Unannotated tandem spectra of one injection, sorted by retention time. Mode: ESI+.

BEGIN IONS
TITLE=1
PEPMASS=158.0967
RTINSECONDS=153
53.0395 8
55.9353 23
78.9978 13
95.0499 5
97.0082 65
106.9924 46
111.9684 5
125.0028 100
128.9511 6
146.9609 5
158.0966 60
END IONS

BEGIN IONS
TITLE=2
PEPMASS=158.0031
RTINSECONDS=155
53.0395 9
55.9352 16
70.9426 5
78.9977 16
95.0496 5
97.0081 68
106.9923 45
111.9686 7
125.0027 100
128.9509 5
146.9613 4
END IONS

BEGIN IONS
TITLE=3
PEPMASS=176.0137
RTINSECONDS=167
55.9352 16
78.9976 10
97.0082 47
106.9924 51
125.0028 100
128.9509 12
135.9457 7
146.9614 9
153.9558 5
158.0029 27
176.0135 14
END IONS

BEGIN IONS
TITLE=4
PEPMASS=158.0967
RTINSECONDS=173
53.0395 8
55.9353 20
70.9426 4
72.9378 5
78.9978 12
95.0497 5
97.0081 59
106.9924 41
111.9688 6
125.0028 100
128.9510 5
135.9451 5
146.9616 6
158.0965 56
END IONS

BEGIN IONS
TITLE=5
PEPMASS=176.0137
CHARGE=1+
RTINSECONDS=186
55.9353 17
78.9978 10
97.0082 46
106.9924 47
125.0028 100
128.9509 10
135.9454 5
146.9613 8
158.0031 29
176.0137 14
END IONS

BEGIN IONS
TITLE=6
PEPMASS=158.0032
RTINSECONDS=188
53.0394 9
55.9352 17
70.9428 6
78.9976 9
95.0497 4
97.0082 63
106.9924 44
111.9689 9
125.0028 100
128.9511 5
END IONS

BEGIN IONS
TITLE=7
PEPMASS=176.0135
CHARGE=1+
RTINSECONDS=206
55.9352 20
78.9977 12
97.0081 43
106.9923 45
125.0027 100
128.9507 13
135.9455 5
146.9616 8
158.0029 27
176.0131 14
END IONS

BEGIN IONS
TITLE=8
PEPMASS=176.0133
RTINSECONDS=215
55.9351 22
78.9976 9
88.9689 5
97.0080 46
102.0552 4
106.9922 44
125.0025 100
128.9507 11
135.9454 5
146.9612 8
158.0026 24
176.0132 15
END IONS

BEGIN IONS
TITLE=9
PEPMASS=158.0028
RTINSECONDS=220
53.0394 9
55.9352 17
70.9423 6
78.9976 14
95.0493 5
97.0080 66
106.9922 46
111.9685 7
125.0025 100
128.9507 5
END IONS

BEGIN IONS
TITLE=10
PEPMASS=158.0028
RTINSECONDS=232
53.0394 9
55.9352 20
70.9423 4
78.9976 14
95.0495 5
97.0080 67
106.9922 46
111.9686 8
125.0025 100
END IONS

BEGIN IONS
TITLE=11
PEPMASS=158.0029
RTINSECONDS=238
53.0394 8
55.9352 17
70.9424 5
78.9976 15
95.0495 5
97.0080 61
106.9922 48
111.9687 8
125.0026 100
128.9509 4
129.9788 4
146.9612 4
END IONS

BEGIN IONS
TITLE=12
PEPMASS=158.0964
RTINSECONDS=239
53.0393 8
55.9352 27
70.9425 5
78.9976 14
95.0494 6
97.0080 57
106.9922 41
111.9686 7
125.0025 100
128.9507 8
135.9451 4
141.0180 4
146.9615 6
158.0963 54
END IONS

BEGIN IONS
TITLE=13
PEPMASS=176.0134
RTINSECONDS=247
55.9352 20
78.9976 10
97.0079 45
106.9922 49
125.0025 100
128.9508 10
135.9454 5
146.9611 10
158.0027 24
176.0130 12
END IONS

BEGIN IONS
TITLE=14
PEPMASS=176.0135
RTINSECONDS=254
55.9352 10
78.9977 8
97.0080 45
106.9922 51
125.0026 100
128.9510 5
158.0027 26
176.0132 13
END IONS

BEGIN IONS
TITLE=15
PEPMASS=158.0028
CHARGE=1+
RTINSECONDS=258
53.0393 4
55.9352 10
78.9976 12
95.0495 4
97.0080 64
106.9922 44
125.0026 100
END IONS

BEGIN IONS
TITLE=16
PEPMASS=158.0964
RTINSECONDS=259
55.9352 14
78.9976 12
97.0080 58
106.9922 40
125.0025 100
141.0181 4
158.0963 52
END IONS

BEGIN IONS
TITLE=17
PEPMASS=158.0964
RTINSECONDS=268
55.9352 13
70.0658 14
78.9976 13
97.0080 61
106.9922 43
112.0758 8
125.0025 100
141.0179 4
158.0962 63
END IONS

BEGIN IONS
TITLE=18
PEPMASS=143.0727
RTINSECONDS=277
69.0341 23
120.0237 58
130.0754 21
143.0731 100
END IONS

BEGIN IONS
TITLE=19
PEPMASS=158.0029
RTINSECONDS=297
55.9352 7
78.9976 13
97.0080 60
106.9922 47
112.1122 4
120.0235 5
125.0025 100
130.0078 5
141.0179 4
148.0185 9
END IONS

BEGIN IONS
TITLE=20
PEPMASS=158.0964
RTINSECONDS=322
55.9351 5
78.9975 10
93.0370 4
97.0080 59
106.9922 41
120.0237 4
125.0026 80
130.0080 8
130.0648 4
141.0179 6
148.0185 7
158.0962 100
END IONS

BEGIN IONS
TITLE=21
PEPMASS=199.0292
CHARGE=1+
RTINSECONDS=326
55.9351 8
74.0970 43
78.9977 8
97.0080 33
100.0760 9
106.9922 49
125.0025 100
128.9507 7
130.0080 5
135.0805 5
148.0182 6
153.0910 6
158.0027 50
176.0132 20
END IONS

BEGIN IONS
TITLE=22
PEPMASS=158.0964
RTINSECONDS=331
55.9351 3
68.0235 6
78.9975 11
95.0858 3
97.0080 49
106.9923 32
120.0234 5
125.0025 67
130.0080 7
141.0182 7
148.0182 9
158.0963 100
END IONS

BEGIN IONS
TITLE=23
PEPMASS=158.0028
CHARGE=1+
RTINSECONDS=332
55.9352 4
78.9974 17
97.0079 69
106.9922 41
120.0237 5
125.0026 100
130.0079 8
141.0179 5
148.0179 9
END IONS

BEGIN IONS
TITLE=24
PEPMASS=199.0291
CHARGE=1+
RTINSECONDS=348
55.9351 9
74.0970 42
78.9976 9
97.0080 36
100.0760 8
106.9922 48
125.0025 100
128.9507 6
130.0081 7
148.0184 11
158.0027 55
176.0134 25
END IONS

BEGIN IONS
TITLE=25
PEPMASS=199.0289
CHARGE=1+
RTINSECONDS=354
55.0551 5
55.9352 9
74.0971 45
78.9976 8
97.0080 36
100.0760 10
106.9922 49
125.0026 100
128.9505 5
130.0079 8
148.0184 9
158.0027 51
176.0134 23
END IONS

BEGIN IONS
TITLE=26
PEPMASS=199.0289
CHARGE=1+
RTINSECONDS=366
55.9352 7
74.0970 36
78.9975 10
97.0080 33
100.0760 8
106.9922 51
125.0025 100
128.9508 6
130.0079 8
148.0181 12
158.0027 46
176.0130 22
END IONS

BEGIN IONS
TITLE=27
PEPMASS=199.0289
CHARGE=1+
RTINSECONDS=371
55.9352 7
74.0970 37
78.9976 11
97.0079 37
100.0759 8
106.9922 52
125.0025 100
128.9508 6
130.0076 9
148.0181 8
158.0026 55
176.0132 24
END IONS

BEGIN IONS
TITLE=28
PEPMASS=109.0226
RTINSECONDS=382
67.0548 100
68.0500 46
72.9377 52
81.0705 61
END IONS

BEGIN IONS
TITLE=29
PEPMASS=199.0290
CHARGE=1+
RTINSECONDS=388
55.9352 9
74.0970 33
78.9975 10
97.0080 32
100.0760 6
106.9922 55
125.0025 100
128.9507 7
130.0079 9
146.9611 5
148.0185 11
158.0027 57
176.0131 26
END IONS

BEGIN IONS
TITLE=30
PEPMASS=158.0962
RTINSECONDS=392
55.9351 4
78.9975 15
97.0080 54
106.9922 36
120.0238 5
125.0025 80
130.0079 7
141.0181 7
148.0185 11
158.0963 100
END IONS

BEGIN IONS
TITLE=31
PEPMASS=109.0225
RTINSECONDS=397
67.0549 100
68.0501 39
68.9448 30
69.0115 29
72.9381 32
81.0702 32
87.0046 32
END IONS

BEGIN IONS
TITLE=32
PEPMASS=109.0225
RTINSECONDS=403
67.0550 100
81.0703 77
END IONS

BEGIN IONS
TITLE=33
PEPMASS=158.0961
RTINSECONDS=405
78.9975 10
97.0080 51
106.9922 36
120.0236 6
125.0026 76
130.0079 8
141.0181 7
148.0182 11
158.0963 100
END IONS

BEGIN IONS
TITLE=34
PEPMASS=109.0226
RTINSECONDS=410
67.0550 100
68.9959 31
81.0704 55
87.0047 32
94.0416 41
END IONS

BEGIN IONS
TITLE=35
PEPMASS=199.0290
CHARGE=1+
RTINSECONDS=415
55.9351 6
74.0970 36
78.9976 11
97.0080 38
100.0760 7
106.9922 58
125.0025 100
128.9505 7
130.0078 10
146.9613 4
148.0184 11
158.0027 55
176.0130 23
END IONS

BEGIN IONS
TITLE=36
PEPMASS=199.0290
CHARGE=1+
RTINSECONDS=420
55.9352 8
74.0970 33
78.9975 12
97.0079 39
100.0758 8
106.9922 51
125.0025 100
128.9508 8
130.0080 9
146.9611 4
148.0180 10
158.0027 56
176.0131 25
END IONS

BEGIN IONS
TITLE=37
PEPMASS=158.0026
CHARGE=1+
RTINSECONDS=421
55.9350 5
78.9976 15
97.0080 74
106.9922 47
120.0236 7
125.0025 100
130.0074 8
148.0183 19
END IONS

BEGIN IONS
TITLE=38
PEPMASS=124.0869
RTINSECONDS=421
96.0450 18
112.0394 62
124.0870 100
END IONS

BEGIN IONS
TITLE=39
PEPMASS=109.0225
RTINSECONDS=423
67.0549 100
68.0502 31
72.9380 26
90.9478 26
END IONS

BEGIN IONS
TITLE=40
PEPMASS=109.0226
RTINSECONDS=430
60.0087 43
67.0549 100
68.0502 54
75.9374 41
END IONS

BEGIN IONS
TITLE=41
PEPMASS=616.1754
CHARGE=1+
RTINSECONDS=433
54.0801 5
67.9559 13
67.9597 13
70.0334 6
140.9398 6
215.9307 6
223.9141 5
483.1254 8
497.1428 16
498.1485 43
557.1629 61
616.1774 100
END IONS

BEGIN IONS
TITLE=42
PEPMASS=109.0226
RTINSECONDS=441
67.0549 100
79.9886 28
87.0045 41
END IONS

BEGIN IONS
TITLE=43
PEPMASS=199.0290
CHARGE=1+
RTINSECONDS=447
55.9351 8
74.0970 34
78.9976 10
97.0080 35
100.0760 8
106.9922 56
125.0025 100
128.9506 7
130.0077 9
146.9613 4
148.0183 11
158.0026 54
176.0131 26
END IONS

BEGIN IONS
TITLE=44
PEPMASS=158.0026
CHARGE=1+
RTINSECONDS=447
55.9351 4
78.9975 16
97.0079 69
106.9921 47
120.0237 10
125.0025 100
130.0080 14
141.0181 5
148.0183 17
END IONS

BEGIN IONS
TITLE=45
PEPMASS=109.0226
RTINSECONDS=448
67.0549 100
68.0501 70
71.9909 30
72.9376 34
END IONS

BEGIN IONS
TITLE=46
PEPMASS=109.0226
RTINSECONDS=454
67.0548 100
68.0501 80
68.8991 43
68.9027 39
84.8823 43
END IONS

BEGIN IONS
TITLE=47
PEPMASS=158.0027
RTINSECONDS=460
78.9977 12
97.0080 62
102.0915 5
106.9922 46
120.0236 10
125.0025 100
130.0075 13
148.0181 17
END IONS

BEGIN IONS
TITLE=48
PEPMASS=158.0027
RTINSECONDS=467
78.9976 15
97.0080 68
106.9922 44
120.0235 10
125.0025 100
130.0083 11
141.0183 7
148.0182 12
END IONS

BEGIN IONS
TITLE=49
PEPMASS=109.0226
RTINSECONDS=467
67.0550 100
68.0503 44
72.9380 32
81.0702 41
END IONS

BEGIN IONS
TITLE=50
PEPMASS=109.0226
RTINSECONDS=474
52.0801 34
53.0062 35
67.0550 100
68.0502 72
76.9086 33
87.0045 37
103.9883 35
END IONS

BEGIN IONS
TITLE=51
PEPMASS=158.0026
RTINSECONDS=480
78.9975 13
97.0080 74
106.9922 39
120.0235 10
125.0025 100
130.0078 8
141.0181 5
148.0183 18
END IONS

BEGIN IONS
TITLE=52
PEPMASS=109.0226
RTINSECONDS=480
67.0549 100
68.0502 65
81.0704 44
END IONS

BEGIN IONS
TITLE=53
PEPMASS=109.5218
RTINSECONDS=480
67.0550 57
72.9378 100
76.1084 47
87.0048 74
END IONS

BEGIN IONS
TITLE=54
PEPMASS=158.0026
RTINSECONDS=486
78.9977 13
97.0079 61
106.9922 41
120.0237 9
125.0025 100
130.0081 12
148.0182 11
END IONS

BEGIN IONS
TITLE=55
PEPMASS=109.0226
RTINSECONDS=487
67.0549 100
68.0502 93
70.9425 69
81.0701 59
END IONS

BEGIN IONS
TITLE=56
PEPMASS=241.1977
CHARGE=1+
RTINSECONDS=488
57.0707 5
75.0267 38
81.0702 6
93.0370 100
107.9275 4
115.0581 5
116.0527 20
190.8133 5
200.2012 6
241.1974 24
END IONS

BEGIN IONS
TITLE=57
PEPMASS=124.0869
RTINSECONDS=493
57.0582 8
96.0448 12
112.0395 30
124.0869 100
END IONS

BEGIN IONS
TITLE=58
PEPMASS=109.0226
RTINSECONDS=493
66.9219 38
67.0548 100
68.0502 54
81.0700 70
END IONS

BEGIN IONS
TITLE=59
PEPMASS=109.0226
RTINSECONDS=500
67.0550 100
68.0502 99
90.9894 36
93.9354 41
END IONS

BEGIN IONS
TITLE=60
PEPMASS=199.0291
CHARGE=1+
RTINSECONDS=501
55.9352 7
74.0970 31
78.9974 10
97.0079 35
100.0760 7
106.9922 55
120.0235 4
125.0025 100
128.9508 6
130.0080 10
146.9614 5
148.0183 10
158.0026 55
176.0132 23
END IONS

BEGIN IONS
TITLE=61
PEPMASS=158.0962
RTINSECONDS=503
55.9350 4
78.9974 10
97.0079 47
106.9922 33
120.0236 7
125.0025 72
130.0078 9
141.0181 8
148.0185 11
158.0962 100
END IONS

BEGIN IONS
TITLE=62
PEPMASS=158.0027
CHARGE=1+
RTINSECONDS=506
78.9976 15
97.0080 76
106.9922 54
120.0237 10
125.0025 100
130.0080 13
148.0184 18
END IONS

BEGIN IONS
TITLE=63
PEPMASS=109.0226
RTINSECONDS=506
57.0966 28
62.6105 27
67.0550 81
67.8703 100
68.0502 55
END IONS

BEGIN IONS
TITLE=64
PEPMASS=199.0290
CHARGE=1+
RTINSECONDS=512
55.9351 12
74.0970 35
78.9976 12
97.0080 38
100.0760 8
106.9922 58
125.0025 100
128.9505 7
130.0079 11
146.9612 6
148.0182 12
158.0027 52
176.0133 26
END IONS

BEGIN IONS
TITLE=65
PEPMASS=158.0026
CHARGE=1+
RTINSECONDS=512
55.9351 5
78.9975 12
97.0079 59
106.9921 41
120.0235 8
125.0025 100
130.0075 12
141.0182 5
148.0182 16
END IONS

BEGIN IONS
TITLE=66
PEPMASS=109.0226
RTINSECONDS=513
53.0393 33
67.0549 100
68.0502 52
70.9430 44
77.0712 31
END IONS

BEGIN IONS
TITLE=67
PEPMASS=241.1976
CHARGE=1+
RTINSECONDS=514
75.0266 38
93.0370 100
115.0574 5
116.0527 18
200.2004 4
241.1981 27
END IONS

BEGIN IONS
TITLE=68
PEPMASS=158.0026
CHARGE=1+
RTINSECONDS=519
78.9976 13
97.0079 72
106.9921 43
120.0235 11
125.0025 100
130.0079 14
141.0179 4
148.0183 13
END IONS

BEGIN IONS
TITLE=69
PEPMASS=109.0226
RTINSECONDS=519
54.9383 33
67.0548 100
68.0501 46
72.9377 48
87.0044 36
END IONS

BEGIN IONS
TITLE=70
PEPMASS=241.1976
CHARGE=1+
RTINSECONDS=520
55.0549 5
62.9903 4
67.0550 5
75.0267 35
93.0370 100
115.0581 4
116.0527 18
200.2006 6
241.1976 29
END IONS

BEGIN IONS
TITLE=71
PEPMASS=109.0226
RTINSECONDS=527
67.0549 100
68.0501 59
72.9378 48
86.0069 31
END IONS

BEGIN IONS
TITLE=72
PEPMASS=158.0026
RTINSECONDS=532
78.9975 16
97.0079 64
106.9921 49
120.0235 10
125.0025 100
130.0079 11
141.0179 7
148.0183 20
158.0024 5
END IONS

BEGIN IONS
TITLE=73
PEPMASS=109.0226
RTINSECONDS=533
56.9478 30
63.9176 33
67.0548 100
68.0501 54
77.0424 32
81.0703 33
END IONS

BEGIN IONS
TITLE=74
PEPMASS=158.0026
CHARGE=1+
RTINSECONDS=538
78.9976 15
97.0079 63
106.9922 40
120.0238 8
125.0025 100
130.0078 17
141.0182 7
148.0181 19
END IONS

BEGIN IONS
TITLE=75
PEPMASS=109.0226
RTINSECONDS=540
67.0549 95
68.0500 100
72.9379 57
81.0704 81
81.1087 55
END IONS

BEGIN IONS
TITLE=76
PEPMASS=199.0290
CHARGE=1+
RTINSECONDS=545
55.9352 13
74.0970 33
78.9975 12
97.0080 35
100.0759 8
106.9922 50
125.0025 100
128.9506 11
130.0079 10
146.9613 5
148.0182 13
158.0027 62
158.9613 6
176.0131 26
END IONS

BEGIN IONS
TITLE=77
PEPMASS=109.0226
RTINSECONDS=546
66.9004 38
67.0549 100
68.0500 67
72.9376 64
81.0704 68
95.0524 39
END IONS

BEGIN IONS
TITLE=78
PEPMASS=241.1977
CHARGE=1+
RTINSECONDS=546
55.0550 5
75.0267 35
81.0703 5
93.0371 100
116.0529 25
200.2006 6
241.1979 27
END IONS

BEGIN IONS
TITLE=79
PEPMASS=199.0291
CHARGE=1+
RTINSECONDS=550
55.9352 13
74.0970 36
78.9975 11
97.0079 36
100.0760 8
106.9922 57
125.0025 100
128.9508 10
130.0079 11
135.9454 4
146.9612 5
148.0182 10
158.0027 50
176.0133 24
END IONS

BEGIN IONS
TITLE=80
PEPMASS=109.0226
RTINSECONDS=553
54.9531 47
64.9061 50
67.0547 88
68.0501 83
72.9377 100
87.0046 80
END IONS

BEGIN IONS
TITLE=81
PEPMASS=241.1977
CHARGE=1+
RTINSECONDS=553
75.0267 36
93.0371 100
115.0576 5
116.0529 20
200.2006 7
241.1980 30
END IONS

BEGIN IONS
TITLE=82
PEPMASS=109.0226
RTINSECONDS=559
55.9352 53
57.9212 35
67.0548 77
68.0500 100
72.9379 55
81.0707 53
END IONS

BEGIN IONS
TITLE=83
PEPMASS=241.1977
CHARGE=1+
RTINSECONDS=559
75.0266 35
93.0370 100
116.0526 24
200.2007 5
241.1973 23
END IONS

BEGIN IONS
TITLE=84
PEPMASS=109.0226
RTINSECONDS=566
67.0548 100
68.0502 53
72.9378 46
81.0704 29
86.0067 43
87.0044 40
END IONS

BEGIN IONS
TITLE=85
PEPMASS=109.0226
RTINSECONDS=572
67.0548 100
68.0500 84
71.9403 38
72.9379 48
82.0655 39
END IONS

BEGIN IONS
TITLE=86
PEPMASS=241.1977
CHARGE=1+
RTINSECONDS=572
55.0550 4
75.0266 37
93.0370 100
115.0575 6
116.0526 20
200.2004 5
241.1977 27
END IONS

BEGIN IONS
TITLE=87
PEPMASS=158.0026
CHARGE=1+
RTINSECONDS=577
55.9350 4
58.0658 4
78.9975 17
97.0079 66
106.9921 49
112.1125 4
120.0236 11
125.0025 100
130.0078 14
141.0181 9
148.0184 18
END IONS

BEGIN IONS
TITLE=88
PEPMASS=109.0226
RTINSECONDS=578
67.0548 97
68.0500 100
72.9379 72
80.8940 34
81.0700 49
END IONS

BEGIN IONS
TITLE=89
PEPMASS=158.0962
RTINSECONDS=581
55.9352 5
78.9976 7
97.0080 37
106.9921 25
120.0236 5
125.0025 58
130.0077 10
141.0178 9
148.0184 11
158.0962 100
END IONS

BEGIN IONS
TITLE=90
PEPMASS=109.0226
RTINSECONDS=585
67.0549 89
68.0502 100
72.9377 75
81.0702 46
86.0068 81
87.0041 59
90.9482 52
END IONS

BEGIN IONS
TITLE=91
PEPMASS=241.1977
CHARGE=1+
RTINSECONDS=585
67.0548 5
75.0266 43
93.0370 100
116.0527 28
200.2006 4
241.1982 29
END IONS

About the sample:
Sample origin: Mus musculus
Instrument: Q Exactive
Preparation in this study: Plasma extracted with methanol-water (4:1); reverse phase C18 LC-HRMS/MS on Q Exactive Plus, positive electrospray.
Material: blood plasma
Treatment: antibiotics
Health: healthy
Strain: C57Bl/6j
Extract: methanol-water (4:1)
Method: C18 positive, Q Exactive Plus
Dataset: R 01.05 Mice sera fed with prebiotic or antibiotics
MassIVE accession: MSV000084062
